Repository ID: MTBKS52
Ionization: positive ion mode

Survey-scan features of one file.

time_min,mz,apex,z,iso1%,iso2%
0.68,146.169,9.4e1,-,-,-
0.71,526.900,1.0e2,-,-,-
0.71,674.828,9.7e1,-,-,-
0.71,386.923,8.4e1,-,-,-
0.71,556.869,8.0e1,-,-,-
0.71,147.055,7.1e1,-,-,-
0.72,640.885,5.0e2,-,-,-
0.72,638.887,4.5e2,-,-,-
0.72,639.886,3.8e2,-,-,-
0.72,671.839,3.8e2,1,64,45
0.72,382.933,3.0e2,-,-,-
0.72,384.935,2.0e2,-,-,-
0.72,700.794,1.7e2,-,-,-
0.72,383.934,1.7e2,-,-,-
0.72,114.991,1.6e2,-,-,-
0.72,415.882,1.6e2,-,-,-
0.72,245.022,1.5e2,-,-,-
0.72,183.968,1.4e2,-,-,-
0.72,201.979,1.4e2,-,-,-
0.72,702.794,1.3e2,1,63,-
0.72,410.926,1.3e2,-,-,-
0.72,112.972,1.3e2,-,-,-
0.72,130.044,1.3e2,-,-,-
0.72,273.976,1.2e2,-,-,-
0.72,555.863,1.1e2,-,-,-
0.72,527.883,1.1e2,-,-,-
0.72,270.954,1.1e2,1,28,-
0.72,131.043,1.1e2,-,-,-
0.72,441.885,1.0e2,-,-,-
0.72,613.878,9.8e1,-,-,-
0.72,755.856,8.7e1,-,-,-
0.72,525.906,8.4e1,-,-,-
0.72,496.913,8.3e1,-,-,-
0.72,785.818,8.1e1,-,-,-
0.72,452.911,7.5e1,-,-,-
0.72,411.925,7.0e1,-,-,-
0.73,223.990,6.0e2,-,-,-
0.73,182.965,4.4e2,-,-,-
0.73,254.946,4.1e2,1,23,20
0.73,243.023,4.0e2,-,-,-
0.73,140.964,3.9e2,1,18,-
0.73,669.839,3.9e2,-,-,-
0.73,200.975,3.7e2,-,-,-
0.73,213.919,3.6e2,-,-,-
0.73,670.842,3.5e2,-,-,-
0.73,111.012,3.4e2,-,-,-
0.73,224.996,2.2e2,-,-,-
0.73,225.993,2.2e2,-,-,-
0.73,170.071,1.9e2,-,-,-
0.73,268.953,1.8e2,-,-,-
0.73,444.836,1.8e2,-,-,-
0.73,128.024,1.8e2,-,-,-
0.73,184.966,1.6e2,-,-,-
0.73,299.906,1.5e2,-,-,-
0.73,244.027,1.4e2,-,-,-
0.73,273.980,1.3e2,-,-,-
0.73,701.798,1.3e2,-,-,-
0.73,612.890,1.1e2,-,-,-
0.73,110.267,1.0e2,-,-,-
0.73,127.029,9.9e1,-,-,-
0.73,611.898,9.0e1,-,-,-
0.73,610.894,8.6e1,-,-,-
0.73,614.877,8.4e1,-,-,-
0.73,296.946,7.5e1,-,-,-
0.73,123.043,7.5e1,-,-,-
0.73,757.832,6.7e1,-,-,-
0.73,786.804,6.4e1,1,62,-
0.74,110.000,8.4e2,-,-,-
0.74,129.039,5.0e2,-,-,-
0.74,112.009,3.3e2,-,-,-
0.74,413.888,2.7e2,-,-,-
0.74,643.869,1.9e2,-,-,-
0.74,414.893,1.6e2,-,-,-
0.74,151.039,1.5e2,-,-,-
0.74,202.976,1.5e2,1,17,-
0.74,231.930,1.5e2,-,-,-
0.74,214.920,1.0e2,-,-,-
0.74,189.101,7.6e1,-,-,-
0.74,215.917,7.6e1,-,-,-
0.77,322.870,6.0e2,-,-,-
0.77,236.910,3.2e2,-,-,-
0.79,290.851,1.9e3,-,-,-
0.79,292.851,6.5e2,-,-,-
0.79,380.770,3.5e2,-,-,-
0.79,208.890,3.5e2,-,-,-
0.79,458.772,1.8e2,-,-,-
0.79,464.731,1.7e2,-,-,-
0.79,206.887,1.3e3,-,-,-
0.79,122.927,1.0e3,-,-,-
0.79,124.927,1.8e2,-,-,-
0.81,614.637,1.5e2,-,-,-
0.82,112.899,9.4e2,-,-,-
0.82,204.871,6.5e2,-,-,-
0.82,208.976,6.3e2,-,-,-
0.82,114.897,4.8e2,-,-,-
0.82,278.808,1.8e2,-,-,-
0.84,175.122,3.3e2,-,-,-
0.84,296.070,1.6e2,-,-,-
0.85,185.036,9.4e2,-,-,-
0.85,171.021,2.9e2,-,-,-
0.85,258.116,1.8e2,-,-,-
0.85,148.060,5.9e2,-,-,-
0.85,130.048,5.8e2,-,-,-
0.85,397.870,7.5e1,-,-,-
0.85,305.138,7.0e1,-,-,-
0.86,102.057,1.8e2,-,-,-
0.86,174.898,1.2e2,-,-,-
0.86,215.024,1.0e2,-,-,-
0.86,131.057,6.3e1,-,-,-
0.88,147.077,4.2e2,-,-,-
0.89,219.031,2.8e2,-,-,-
0.89,252.979,9.9e1,-,-,-
0.90,455.119,3.8e2,-,-,-
0.90,197.013,9.7e1,-,-,-
0.90,249.041,1.4e2,-,-,-
0.93,293.066,8.2e2,-,-,-
0.93,116.068,4.8e2,-,-,-
0.93,265.022,2.8e2,-,-,-
0.93,295.068,1.1e2,-,-,-
0.94,247.047,3.1e2,-,-,-
0.94,264.027,2.4e2,-,-,-
0.94,161.095,1.3e2,-,-,-
0.94,193.077,8.1e1,-,-,-
0.94,117.076,6.5e1,-,-,-
0.95,503.211,1.0e2,-,-,-
0.96,382.083,1.2e3,-,-,-
0.96,383.083,8.9e2,-,-,-
0.96,490.182,2.9e2,-,-,-
0.96,381.552,2.1e2,-,-,-
0.96,489.198,2.0e2,-,-,-
0.96,381.641,1.4e2,-,-,-
0.96,325.117,6.5e2,-,-,-
0.96,705.185,4.6e2,1,31,-
0.96,363.074,4.0e2,-,-,-
0.96,127.041,3.0e2,-,-,-
0.96,343.129,2.8e2,-,-,-
0.96,707.215,1.7e2,1,29,-
0.96,687.179,1.4e2,-,-,-
0.96,1209.378,9.5e1,-,-,-
0.96,523.190,9.3e1,-,-,-
0.97,543.131,1.5e3,1,23,13
0.97,335.066,7.4e2,-,-,-
0.97,365.108,7.1e2,1,16,-
0.97,123.058,2.1e2,-,-,-
0.97,145.053,2.0e2,-,-,-
0.97,1047.294,1.5e2,-,-,-
0.97,163.063,1.0e2,-,-,-
0.97,1029.305,8.1e1,-,-,-
0.98,1750.537,1.3e2,-,-,-
0.99,1407.428,2.1e2,1,56,25
0.99,384.089,1.2e2,-,-,-
0.99,1066.312,9.1e1,-,-,-
0.99,885.253,9.0e1,-,-,-
0.99,696.222,8.7e1,-,-,-
1.00,723.197,6.1e2,1,27,-
1.00,476.170,1.1e2,-,-,-
1.00,738.155,1.0e2,-,-,-
1.00,306.132,8.0e1,-,-,-
1.01,1139.249,1.0e2,-,-,-
1.01,514.131,1.0e2,-,-,-
1.01,230.998,7.3e1,-,-,-
1.01,263.016,9.2e2,-,-,-
1.02,797.135,1.1e2,-,-,-
1.02,743.076,7.5e1,-,-,-
1.02,859.116,6.7e1,-,-,-
1.02,455.019,6.7e1,-,-,-
1.03,325.048,1.2e2,-,-,-
1.03,264.023,1.0e2,-,-,-
1.04,517.008,7.3e1,-,-,-
1.06,247.050,1.4e2,-,-,-
1.07,314.081,8.1e1,-,-,-
1.07,157.018,7.6e1,-,-,-
1.08,363.006,1.8e2,1,15,-
1.08,514.127,8.3e1,-,-,-
1.10,276.122,4.0e2,-,-,-
1.10,277.979,7.8e1,-,-,-
1.10,139.043,6.5e1,-,-,-
1.10,174.082,6.3e1,-,-,-
1.15,152.060,1.6e2,-,-,-
1.18,484.118,4.2e2,1,21,-
1.18,460.207,1.4e2,-,-,-
1.18,118.086,3.5e2,-,-,-
1.18,695.139,2.5e2,-,-,-
1.18,522.075,7.8e1,-,-,-
1.18,733.103,7.1e1,-,-,-
1.19,348.063,1.9e3,-,-,-
1.19,349.077,4.1e2,1,18,-
1.19,386.031,2.1e2,1,15,12
1.19,136.065,1.3e2,-,-,-
1.19,112.053,7.8e1,-,-,-
1.22,217.134,1.4e2,-,-,-
1.23,185.011,1.7e2,1,9,-
1.23,365.107,8.4e1,-,-,-
1.24,365.096,7.8e1,-,-,-
1.28,161.095,1.6e2,-,-,-
1.29,503.212,7.1e1,-,-,-
1.29,365.102,6.9e1,-,-,-
1.31,364.070,1.7e2,-,-,-
1.31,451.047,7.2e1,-,-,-
1.42,242.992,5.8e2,-,-,-
